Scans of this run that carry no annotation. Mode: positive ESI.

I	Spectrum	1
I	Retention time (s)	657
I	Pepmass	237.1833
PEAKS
115.0628 58%
116.0724 6%
121.1033 63%
122.0537 100%
125.1192 49%
127.1266 29%
133.0732 35%
145.0934 14%
159.1208 32%
201.2257 15%

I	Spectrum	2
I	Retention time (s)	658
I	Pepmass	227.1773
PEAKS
86.0908 12%
87.0929 7%
96.0767 16%
97.0499 6%
98.0887 45%
106.0417 6%
108.0650 6%
110.9356 8%
112.1018 10%
113.0253 13%
114.0886 100%
118.0649 9%
121.0714 9%
131.0780 8%
150.0847 6%
154.0639 7%
154.1628 12%
199.1648 6%

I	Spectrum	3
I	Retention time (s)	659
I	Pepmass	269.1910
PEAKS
95.0535 38%
103.0656 47%
107.0633 41%
108.0780 45%
109.0927 47%
112.0314 42%
118.0611 91%
119.0844 41%
121.0769 47%
122.0737 100%
129.0448 44%
134.0780 57%
135.0841 76%
140.0395 42%
146.0643 38%
251.1644 72%
252.1556 78%
254.0608 42%

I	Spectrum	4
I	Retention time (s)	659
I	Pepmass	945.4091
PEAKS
130.0855 7%
295.1201 6%
324.1146 5%
325.1138 5%
338.1274 38%
339.1235 6%
350.1201 14%
351.1277 15%
391.1458 22%
392.1650 13%
465.1855 21%
467.2079 84%
468.2089 21%
479.2063 50%
480.2071 100%
481.2126 81%
482.2249 13%
483.2143 11%

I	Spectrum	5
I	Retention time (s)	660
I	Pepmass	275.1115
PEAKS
91.0521 9%
95.0571 6%
103.0524 6%
107.0653 6%
108.0748 5%
109.0665 8%
119.0568 7%
133.0779 7%
138.0388 7%
145.1082 8%
146.0717 9%
177.0779 7%
245.0425 6%
255.0719 8%
258.1744 6%
259.0706 11%
260.0830 19%
275.1091 100%

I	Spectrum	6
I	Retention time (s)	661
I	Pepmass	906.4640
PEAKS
130.0843 6%
338.1260 49%
339.1249 18%
340.1338 14%
441.1910 4%
442.1627 8%
443.3108 6%
444.1831 6%
467.2023 100%
468.2097 76%
469.2084 33%

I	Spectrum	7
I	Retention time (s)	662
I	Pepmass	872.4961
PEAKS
130.0802 9%
295.1105 6%
338.1251 63%
339.1332 20%
407.1416 9%
408.1814 9%
409.1707 6%
467.2077 100%
468.2064 63%
469.2092 16%

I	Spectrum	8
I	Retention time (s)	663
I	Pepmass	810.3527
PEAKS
130.0857 5%
295.1206 8%
338.1284 38%
339.1297 12%
467.2052 100%
468.2102 39%
469.2145 6%

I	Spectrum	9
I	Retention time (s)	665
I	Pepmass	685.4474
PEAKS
130.0845 11%
295.1209 38%
296.1252 8%
338.1267 78%
339.1309 25%
467.2060 100%
468.2085 47%
469.2092 8%
685.4480 12%

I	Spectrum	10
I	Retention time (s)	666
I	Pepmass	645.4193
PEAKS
100.0368 18%
102.0874 13%
283.2035 35%
295.1190 29%
299.1989 17%
338.1258 79%
339.1326 20%
345.2491 14%
347.2312 32%
361.2389 30%
385.2437 19%
401.3016 8%
467.2026 100%
468.2092 15%
483.3133 39%
484.3142 25%
499.3073 28%
643.4263 26%

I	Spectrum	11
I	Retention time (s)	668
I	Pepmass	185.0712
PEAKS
88.0171 8%
91.0569 9%
102.0420 21%
103.0495 31%
104.0509 9%
112.0357 17%
113.0346 100%
114.0310 42%
115.0457 18%
116.0623 9%
126.0384 9%
128.0532 8%
129.0482 15%
130.0643 36%
140.0484 61%
141.0520 50%
167.0818 14%
185.0690 14%

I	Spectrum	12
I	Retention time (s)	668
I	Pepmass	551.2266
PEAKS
295.1225 39%
296.1197 10%
308.1307 12%
309.0786 12%
313.1218 11%
319.1601 16%
336.1033 29%
338.1237 56%
339.1287 21%
348.1226 10%
374.1279 21%
376.1449 43%
422.1477 100%
423.1471 34%
424.1695 21%
465.1886 51%
467.1996 32%
468.2026 11%

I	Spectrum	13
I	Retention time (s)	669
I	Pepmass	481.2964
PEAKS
102.0890 6%
130.0844 4%
144.0940 2%
295.1210 6%
311.1129 4%
336.1173 3%
337.1046 2%
338.1277 8%
339.1295 4%
350.1290 7%
351.1354 5%
354.1219 17%
355.1214 4%
362.1325 4%
363.1290 3%
404.1379 2%
479.2076 3%
481.2967 100%

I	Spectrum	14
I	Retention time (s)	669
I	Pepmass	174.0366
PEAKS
102.0455 82%
105.0314 31%
107.0677 40%
117.0529 47%
119.9927 36%
129.0701 39%
130.0610 100%
132.0736 7%
134.0970 29%
145.9921 10%

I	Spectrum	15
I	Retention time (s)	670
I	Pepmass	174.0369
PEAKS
89.0382 28%
102.0434 100%
104.0637 19%
106.0620 44%
112.0156 32%
115.0469 31%
115.9299 26%
116.0319 35%
127.0395 10%
129.0623 28%
130.0675 7%
132.0600 24%

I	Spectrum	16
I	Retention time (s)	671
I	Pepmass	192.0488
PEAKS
91.0508 8%
92.9728 6%
102.0483 13%
103.0501 42%
104.0399 8%
107.0486 100%
108.0488 8%
114.0299 10%
115.0538 19%
116.0501 13%
119.9960 6%
128.0525 8%
129.0561 17%
130.0631 28%
131.0773 6%
151.0191 16%
173.0304 18%
174.0351 14%

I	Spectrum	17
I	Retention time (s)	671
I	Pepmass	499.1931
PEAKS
102.0921 5%
130.0854 30%
293.1065 4%
294.1267 4%
295.1227 19%
309.1013 8%
322.1189 8%
323.1150 6%
325.1170 8%
338.1201 9%
350.1260 100%
351.1264 29%
368.1329 11%
370.1213 16%
371.1245 5%
497.2089 5%
497.3360 18%
499.1862 8%

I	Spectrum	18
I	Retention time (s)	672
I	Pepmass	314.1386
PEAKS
93.0625 17%
103.0504 100%
106.0379 23%
107.0852 18%
117.0360 58%
118.0360 28%
121.0654 62%
177.0559 23%
259.1150 23%
270.1152 16%
279.1033 18%
280.0876 31%
286.1793 35%
295.1061 26%
296.1177 21%
297.1768 18%
298.1462 23%
312.1245 28%

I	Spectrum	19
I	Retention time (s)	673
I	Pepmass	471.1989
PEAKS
130.0847 29%
268.0983 5%
269.1039 14%
295.1228 28%
296.1244 52%
297.1256 34%
298.1269 5%
325.0959 11%
338.1266 39%
339.1303 100%
340.1337 83%
341.1335 12%
342.1240 39%
343.1231 8%
363.1286 12%
364.1320 6%
468.2030 5%
469.2022 7%

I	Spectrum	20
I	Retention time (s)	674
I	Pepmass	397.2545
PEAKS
105.0292 1%
120.0421 2%
121.0271 5%
122.0317 2%
240.0627 1%
269.1298 1%
270.1214 2%
283.1779 1%
284.0948 1%
290.1110 1%
310.0899 1%
337.1239 1%
349.2760 1%
354.1476 1%
380.1408 1%
394.9760 1%
395.2362 14%
397.2549 100%

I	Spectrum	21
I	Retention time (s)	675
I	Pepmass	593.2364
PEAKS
130.0817 12%
295.1237 57%
296.1263 21%
336.1091 28%
338.1255 100%
339.1355 19%
351.1507 7%
362.1272 26%
394.1543 11%
436.1672 7%
446.1488 59%
447.1443 26%
466.1840 8%
467.2040 88%
468.2082 25%
469.2052 8%
579.2618 15%
593.2409 10%

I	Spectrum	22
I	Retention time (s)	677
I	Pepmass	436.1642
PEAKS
117.0626 10%
281.0904 10%
295.1248 13%
305.1096 15%
307.1087 12%
308.1053 11%
311.1072 18%
318.1193 21%
319.1242 59%
320.1285 27%
348.1118 12%
362.1297 100%
363.1326 18%
371.2430 10%
376.1261 16%
394.1346 12%
404.1347 29%
405.1491 11%

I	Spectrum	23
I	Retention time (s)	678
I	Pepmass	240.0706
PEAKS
92.0435 5%
94.0583 8%
95.0505 5%
100.0879 4%
103.0508 6%
111.0620 6%
116.0432 6%
118.0656 6%
120.0462 6%
121.0270 100%
122.0294 12%
124.0724 6%
125.0240 5%
146.0208 11%
150.1273 6%
184.0468 5%
194.1364 5%
224.0948 5%

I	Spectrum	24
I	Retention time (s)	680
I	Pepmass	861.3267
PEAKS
130.0840 7%
295.1201 9%
296.1251 5%
338.1243 48%
339.1259 32%
344.2383 5%
362.1262 8%
379.1530 7%
394.1512 5%
395.2281 5%
396.1378 6%
396.2068 6%
397.1362 7%
397.2473 11%
467.2085 100%
468.2098 88%
469.2063 17%
470.2204 7%

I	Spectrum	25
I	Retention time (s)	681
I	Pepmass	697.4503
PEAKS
102.0878 6%
295.1206 21%
296.1281 5%
338.1279 44%
339.1321 11%
351.1486 5%
362.1296 14%
379.1528 4%
394.1549 5%
467.2058 100%
468.2113 41%
469.2130 5%
497.3405 5%
697.4451 69%

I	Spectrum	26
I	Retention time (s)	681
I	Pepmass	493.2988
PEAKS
102.0884 83%
268.1057 37%
295.1237 20%
310.0960 17%
319.1559 62%
320.1574 18%
333.1753 28%
338.1185 17%
348.1112 69%
349.1168 25%
350.1230 25%
351.1464 37%
362.1283 69%
394.1487 18%
404.1335 26%
436.1579 25%
491.2570 22%
493.2931 100%

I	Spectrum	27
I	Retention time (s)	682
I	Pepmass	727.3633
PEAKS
130.0841 5%
295.1217 15%
319.1206 6%
338.1257 43%
339.1299 10%
362.1288 18%
363.1277 5%
394.1534 5%
436.1609 4%
467.2050 100%
468.2105 34%
469.2104 6%

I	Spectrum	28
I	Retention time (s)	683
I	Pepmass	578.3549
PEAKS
91.0506 10%
100.0374 7%
102.0875 23%
260.1959 32%
261.2085 4%
295.1209 6%
319.1638 100%
320.1661 19%
342.2044 8%
447.1520 4%
467.2077 12%
576.2169 4%
578.3557 9%

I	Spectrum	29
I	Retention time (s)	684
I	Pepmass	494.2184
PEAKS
268.0955 32%
282.0978 11%
310.0994 10%
319.1218 47%
348.1110 46%
349.1219 10%
350.1265 16%
351.1481 55%
361.1238 8%
362.1254 64%
363.1283 10%
394.1540 43%
395.1611 8%
404.1360 68%
405.1525 8%
436.1655 22%
492.2048 7%
494.2177 100%

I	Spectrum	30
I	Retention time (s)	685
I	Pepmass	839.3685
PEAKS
130.0855 6%
295.1182 7%
296.1100 7%
338.1258 45%
339.1326 17%
340.1246 4%
379.1520 5%
380.1501 7%
394.1525 7%
395.2418 4%
467.2034 100%
468.2041 67%
469.2138 11%
483.2023 5%
493.2217 5%
494.2139 6%
509.2242 4%
581.2271 5%

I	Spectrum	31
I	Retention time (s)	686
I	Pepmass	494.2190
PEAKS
268.0988 41%
269.0982 9%
306.1141 8%
307.1202 8%
319.1201 43%
320.1234 12%
333.1291 7%
348.1115 44%
349.1122 10%
350.1214 10%
351.1464 46%
352.1511 10%
362.1278 67%
363.1306 10%
394.1518 55%
404.1372 56%
436.1654 20%
494.2183 100%

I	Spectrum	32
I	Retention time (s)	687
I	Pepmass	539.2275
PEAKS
100.0728 36%
268.0957 14%
319.1229 25%
320.1263 9%
338.1293 13%
339.1320 8%
348.1123 11%
350.1301 12%
351.1447 45%
352.1487 15%
362.1237 37%
363.1283 10%
392.1382 20%
394.1533 24%
404.1375 34%
405.1377 9%
467.2076 9%
539.2272 100%

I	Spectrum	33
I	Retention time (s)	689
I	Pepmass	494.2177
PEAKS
268.0979 25%
269.1021 5%
310.0962 6%
319.1211 23%
320.1219 9%
348.1110 51%
349.1146 12%
350.1247 6%
351.1475 37%
352.1503 8%
361.1215 5%
362.1272 35%
363.1280 5%
394.1531 28%
395.1574 6%
404.1389 19%
436.1652 13%
494.2172 100%

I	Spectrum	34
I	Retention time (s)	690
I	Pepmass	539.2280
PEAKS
100.0715 44%
268.0961 17%
295.1276 11%
319.1183 33%
338.1252 12%
348.1112 9%
350.1254 20%
351.1474 66%
352.1464 13%
362.1267 44%
363.1338 14%
392.1329 13%
394.1558 26%
395.1552 14%
404.1383 32%
405.1413 12%
436.1597 11%
539.2261 100%

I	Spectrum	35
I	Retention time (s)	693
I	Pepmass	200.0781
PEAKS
97.0041 6%
99.0223 22%
112.0217 14%
113.0271 12%
126.0361 100%
127.0370 6%

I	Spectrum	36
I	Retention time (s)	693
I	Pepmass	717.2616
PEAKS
130.0839 6%
295.1180 13%
296.1239 6%
309.1161 6%
336.1123 50%
337.1147 52%
338.1271 41%
339.1306 15%
348.0995 5%
412.3043 4%
414.3301 11%
465.1895 36%
466.1960 23%
467.2052 100%
468.2055 27%
469.2076 5%
497.2171 5%
715.2566 7%

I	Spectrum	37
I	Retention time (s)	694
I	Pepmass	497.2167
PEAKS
130.0847 86%
308.1176 19%
309.1104 13%
319.1186 13%
320.1243 13%
336.1113 52%
348.1101 15%
349.1138 25%
351.1409 10%
352.1504 18%
362.1271 14%
363.1302 17%
368.1377 100%
369.1410 22%
394.1520 13%
395.1559 12%
494.2155 14%
495.2198 52%

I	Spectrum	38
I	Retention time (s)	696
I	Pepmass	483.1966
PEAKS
88.0741 9%
130.0846 67%
131.0844 7%
280.0991 11%
281.1114 9%
295.1235 9%
309.0997 9%
311.1123 7%
336.1105 31%
337.1018 40%
338.1200 20%
352.1438 7%
354.1213 100%
355.1191 18%
356.1261 8%
362.1291 16%
481.2987 8%
483.2004 21%

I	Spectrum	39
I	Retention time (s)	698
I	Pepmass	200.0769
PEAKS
97.0080 6%
98.0005 9%
99.0205 15%
103.0452 6%
107.0505 5%
112.0169 16%
113.0245 20%
126.0360 100%
127.0361 24%
128.0307 7%
129.0442 4%

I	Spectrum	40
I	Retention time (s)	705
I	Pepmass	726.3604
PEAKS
295.1176 5%
336.1146 4%
337.1152 4%
338.1249 11%
350.1176 4%
352.1400 3%
364.1413 3%
366.1501 3%
378.1390 3%
379.1386 2%
466.1932 2%
467.2000 17%
468.2058 6%
481.2163 3%
483.1970 3%
511.2346 3%
724.3614 8%
726.3542 100%

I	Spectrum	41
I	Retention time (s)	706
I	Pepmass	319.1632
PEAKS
91.0502 100%
92.0545 11%
95.0781 6%
100.0360 59%
102.0896 7%
103.0667 4%
105.0692 11%
107.0917 7%
112.0357 9%
120.0846 4%
201.1241 5%
257.1266 7%
267.2089 8%
273.1251 5%
285.2271 22%
301.1331 6%
303.2355 20%
317.1328 11%

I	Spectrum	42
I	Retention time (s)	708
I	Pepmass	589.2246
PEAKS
130.0791 9%
295.1263 14%
296.1208 9%
336.1117 42%
338.1291 31%
339.1288 12%
350.1220 9%
442.1533 15%
446.1462 11%
460.1639 18%
465.1910 68%
466.1866 13%
467.2013 27%
572.2228 15%
573.2380 10%
575.2226 45%
587.3497 10%
589.2205 100%

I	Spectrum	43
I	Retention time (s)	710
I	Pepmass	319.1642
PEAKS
91.0498 100%
92.0516 10%
100.0351 47%
103.0529 5%
112.0392 5%
120.0766 6%
138.0930 4%
201.1224 5%
292.1952 5%
317.1478 6%
319.1672 14%

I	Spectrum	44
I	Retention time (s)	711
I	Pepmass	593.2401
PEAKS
96.0392 7%
130.0851 9%
295.1187 11%
308.1176 7%
336.1096 68%
337.1146 24%
338.1203 16%
351.1339 8%
446.1517 29%
460.1645 21%
465.1892 100%
466.1941 37%
467.1995 17%
480.1861 14%
575.2241 59%
576.2283 25%
577.2271 7%
591.2386 8%

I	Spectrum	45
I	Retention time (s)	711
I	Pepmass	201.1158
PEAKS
90.0467 22%
91.0491 60%
103.0514 66%
104.0528 57%
105.0755 40%
107.0533 92%
108.0483 32%
115.0524 80%
117.0551 38%
119.0495 100%
120.0411 56%
121.0422 16%
128.0555 22%
130.0595 28%
132.0434 38%
133.0518 21%
144.0562 22%
145.0651 25%

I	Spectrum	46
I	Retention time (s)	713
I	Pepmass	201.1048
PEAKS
91.0484 71%
95.0364 16%
103.0513 100%
104.0631 26%
105.0606 38%
107.0493 51%
108.0493 22%
112.0341 17%
115.0461 38%
117.0549 39%
119.0400 42%
120.0456 72%
129.0420 29%
130.0667 27%
131.0550 24%
132.0454 25%
142.0673 25%
201.1028 63%

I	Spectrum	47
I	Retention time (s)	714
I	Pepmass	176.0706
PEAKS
103.9843 23%
104.0472 100%
105.0627 98%
114.0326 14%
117.0673 31%
122.0038 34%
130.0531 12%
133.0417 64%
145.8984 11%

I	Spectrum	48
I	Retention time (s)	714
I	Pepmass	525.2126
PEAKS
100.0712 38%
146.0843 40%
268.0996 33%
269.1053 28%
295.1254 22%
319.1229 38%
333.1283 15%
338.1290 100%
339.1358 26%
348.1112 26%
351.1483 79%
352.1463 24%
362.1266 44%
363.1299 23%
394.1484 52%
404.1379 48%
523.1882 14%
525.2117 51%

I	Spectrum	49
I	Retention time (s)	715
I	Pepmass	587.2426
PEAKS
295.1197 9%
319.1237 31%
320.1250 11%
338.1294 15%
348.1082 42%
349.1141 12%
350.1259 8%
351.1482 54%
352.1441 10%
361.1234 9%
362.1283 39%
363.1363 11%
394.1554 27%
404.1410 18%
436.1623 18%
465.1948 12%
467.2018 16%
587.2365 100%

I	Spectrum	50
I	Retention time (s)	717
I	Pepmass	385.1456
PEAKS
103.0516 2%
117.0596 2%
121.0964 2%
269.1137 2%
281.0979 10%
283.1093 2%
299.1106 14%
323.1291 2%
335.2153 3%
348.0855 2%
351.2304 4%
367.1826 2%
368.1955 3%
369.2318 4%
370.1854 3%
383.1358 3%
383.2818 4%
385.1452 100%

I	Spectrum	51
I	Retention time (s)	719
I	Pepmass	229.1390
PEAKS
94.0611 9%
95.0562 6%
96.0606 5%
107.0516 100%
108.0587 17%
116.0525 4%
121.0748 59%
122.0832 72%
123.0887 30%

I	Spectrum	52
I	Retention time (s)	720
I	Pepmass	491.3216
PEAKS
91.0496 5%
100.0357 9%
120.0762 4%
271.1627 8%
295.1253 6%
303.1686 100%
304.1711 20%
338.1295 5%
348.1152 7%
364.1393 5%
405.1650 7%

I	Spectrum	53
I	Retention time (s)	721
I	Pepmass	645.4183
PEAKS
100.0341 12%
102.0908 21%
121.0611 11%
295.1308 14%
313.2173 17%
314.2169 14%
331.2322 19%
333.2129 68%
338.1215 28%
401.2337 26%
467.2065 26%
479.2015 14%
486.1531 10%
513.3252 100%
514.3378 21%
559.3862 14%
625.2538 16%
645.4109 27%

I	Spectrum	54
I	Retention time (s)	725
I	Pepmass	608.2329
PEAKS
144.0490 4%
295.1204 4%
336.1119 55%
337.1141 19%
338.1214 5%
467.2077 7%
479.1508 100%
480.1591 29%
481.1514 8%
608.2289 72%

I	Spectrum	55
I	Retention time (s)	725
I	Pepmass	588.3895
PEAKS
91.0481 2%
98.0923 5%
102.0891 3%
107.0431 2%
274.2126 18%
295.1217 6%
296.1321 3%
319.1624 32%
336.1175 4%
338.1207 3%
352.1397 2%
356.2141 4%
460.1581 2%
467.2048 5%
468.2089 2%
573.2568 2%
585.3521 2%
588.3875 100%

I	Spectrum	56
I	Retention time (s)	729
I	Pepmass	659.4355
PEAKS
100.0355 16%
102.0887 34%
297.2170 55%
313.2099 42%
345.2468 25%
347.2277 100%
348.2247 21%
361.2421 74%
362.2455 17%
385.2432 23%
401.2349 19%
467.2072 18%
497.3309 79%
498.3353 41%
513.3258 81%
514.3298 30%
657.4550 36%
659.4286 30%

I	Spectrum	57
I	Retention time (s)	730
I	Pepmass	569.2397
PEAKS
130.0848 13%
295.1220 65%
296.1245 15%
309.1019 5%
338.1264 43%
339.1293 14%
380.1389 33%
381.1405 8%
394.1548 4%
422.1487 100%
423.1508 31%
424.1469 5%
467.2033 37%
468.2079 9%
569.2321 7%

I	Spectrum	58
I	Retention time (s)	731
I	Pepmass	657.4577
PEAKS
100.0367 15%
102.0879 19%
297.2156 24%
313.2089 21%
345.2499 100%
346.2509 16%
347.2289 30%
361.2420 42%
362.2526 8%
385.2358 10%
427.2502 9%
467.2050 13%
497.3309 54%
498.3311 12%
513.3266 24%
514.3249 8%
640.2594 9%
657.4525 51%

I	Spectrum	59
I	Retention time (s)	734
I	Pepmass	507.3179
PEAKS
91.0503 7%
102.0885 21%
271.1639 15%
319.1641 100%
320.1683 18%
364.1431 6%
507.3116 13%

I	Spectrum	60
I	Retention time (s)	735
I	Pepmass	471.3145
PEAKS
102.0896 76%
243.1408 22%
283.0964 15%
295.1290 37%
296.1174 70%
297.1269 60%
311.1942 65%
312.1911 31%
319.1030 17%
338.1390 40%
339.1275 99%
340.1359 100%
341.1236 17%
377.1286 16%
383.1652 20%
426.1572 22%
437.3097 15%
452.1674 23%

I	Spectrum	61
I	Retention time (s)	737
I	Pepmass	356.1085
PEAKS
91.0481 51%
95.0537 32%
105.0630 48%
107.0836 36%
111.0770 23%
268.0572 85%
269.0635 100%
270.0702 43%
274.2303 27%
284.1182 33%
296.1217 27%
301.2125 48%
303.2218 32%
311.0782 26%
319.2175 89%
337.1681 24%
339.1451 24%
354.1986 51%

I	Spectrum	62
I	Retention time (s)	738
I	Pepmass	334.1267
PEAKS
95.0449 26%
120.0430 61%
121.0450 6%
137.0592 100%
138.0598 13%

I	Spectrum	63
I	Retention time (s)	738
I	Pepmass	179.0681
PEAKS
91.0490 49%
96.0856 11%
97.0088 14%
102.0388 24%
103.0432 13%
104.0499 25%
105.0617 11%
108.0090 10%
109.0084 100%
109.0603 28%
110.0191 15%
123.0285 11%
124.0369 11%
134.0098 12%
135.0095 11%
136.0210 49%
164.0128 22%
165.0246 15%

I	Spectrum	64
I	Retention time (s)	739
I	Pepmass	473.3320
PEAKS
95.0811 6%
100.0364 13%
102.0887 100%
103.0897 6%
144.1010 8%
243.1349 10%
313.2115 72%
314.2127 12%
361.2410 15%
473.3314 33%

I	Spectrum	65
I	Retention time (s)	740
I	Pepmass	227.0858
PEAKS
103.0451 37%
109.0724 19%
113.0378 26%
115.0507 18%
117.0555 23%
121.0914 15%
127.0522 50%
128.0498 100%
129.0495 39%
130.0615 48%
133.0535 16%
140.0489 70%
141.0497 21%
146.0470 14%
154.0620 58%
155.0611 39%
164.0488 13%
227.0829 21%

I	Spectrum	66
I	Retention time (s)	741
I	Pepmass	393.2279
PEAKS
91.0489 5%
98.0910 12%
102.0890 7%
105.0697 2%
257.0858 2%
257.1863 13%
268.0594 4%
269.0575 3%
274.2070 5%
275.1972 9%
308.1967 5%
309.1991 2%
331.2141 2%
347.1323 3%
374.2261 5%
375.1971 4%
391.2335 3%
393.2229 100%

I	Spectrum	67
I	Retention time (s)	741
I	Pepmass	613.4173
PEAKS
102.0888 25%
320.1230 10%
328.0902 8%
338.1250 12%
353.2792 75%
354.2812 21%
356.1058 8%
371.2877 100%
372.2900 31%
435.2885 16%
467.1931 17%
577.3756 15%
579.2556 8%
595.3987 26%
596.4093 17%
597.3909 8%
598.4159 9%
611.2179 23%

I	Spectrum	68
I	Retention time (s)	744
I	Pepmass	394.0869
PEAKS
91.0505 12%
98.0921 100%
99.0941 11%
102.0910 25%
105.0657 8%
109.1011 13%
126.1200 6%
257.1993 19%
268.0581 8%
275.1872 21%
295.1252 6%
309.0780 6%
321.2374 8%
364.2537 7%
377.1548 9%
378.2751 16%
379.2886 7%
392.2299 14%

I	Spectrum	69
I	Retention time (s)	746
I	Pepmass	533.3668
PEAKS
102.0858 7%
313.2074 15%
314.2256 3%
337.2446 3%
373.2533 5%
375.2477 2%
473.3525 5%
474.3679 3%
481.3765 31%
482.3726 7%
491.3599 9%
499.3861 14%
500.3971 4%
515.3492 3%
517.3860 7%
518.3985 4%
531.3160 5%
533.3643 100%

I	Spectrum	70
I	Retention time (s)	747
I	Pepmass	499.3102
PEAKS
100.0341 10%
102.0876 26%
130.0848 22%
283.1276 18%
285.0951 11%
295.1224 9%
299.1955 100%
300.1976 10%
309.1027 7%
310.1177 6%
323.1130 7%
328.1084 15%
329.1042 9%
350.1208 7%
354.1128 10%
362.1356 6%
496.3192 23%
497.3134 30%

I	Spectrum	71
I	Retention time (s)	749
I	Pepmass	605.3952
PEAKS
98.0929 4%
109.0948 1%
336.1093 1%
337.1212 1%
351.1463 2%
362.1269 1%
382.3072 1%
396.3251 4%
397.3236 1%
426.3311 1%
465.1896 1%
467.2079 2%
468.2090 1%
481.1882 1%
559.3869 13%
560.3909 6%
561.3883 1%
605.3922 100%

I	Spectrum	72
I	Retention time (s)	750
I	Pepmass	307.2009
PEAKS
91.0507 46%
92.0526 9%
102.0883 100%
103.0922 4%
189.1564 5%
291.2019 4%

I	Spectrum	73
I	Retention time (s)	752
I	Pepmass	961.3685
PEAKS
130.0848 26%
481.1863 100%
482.1885 98%
483.1896 22%

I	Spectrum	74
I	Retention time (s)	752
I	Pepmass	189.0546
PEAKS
52.9439 4%
95.0081 100%
102.0343 10%
103.0365 6%
104.0442 18%
105.0673 5%
110.0596 12%
115.0502 21%
117.0470 8%
121.0281 20%
129.0649 7%
167.0746 5%

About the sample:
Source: Streptomyces fradiae
Instrument: micrOTOF-Q II
Preparation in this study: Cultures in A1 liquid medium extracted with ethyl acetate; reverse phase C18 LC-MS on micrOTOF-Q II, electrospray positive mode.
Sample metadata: medium: A1 liquid medium; method: C18 reverse phase, ESI positive, micrOTOF-Q II; material: bacterial culture extract; extract: ethyl acetate; insecticidal activity class: A
Title: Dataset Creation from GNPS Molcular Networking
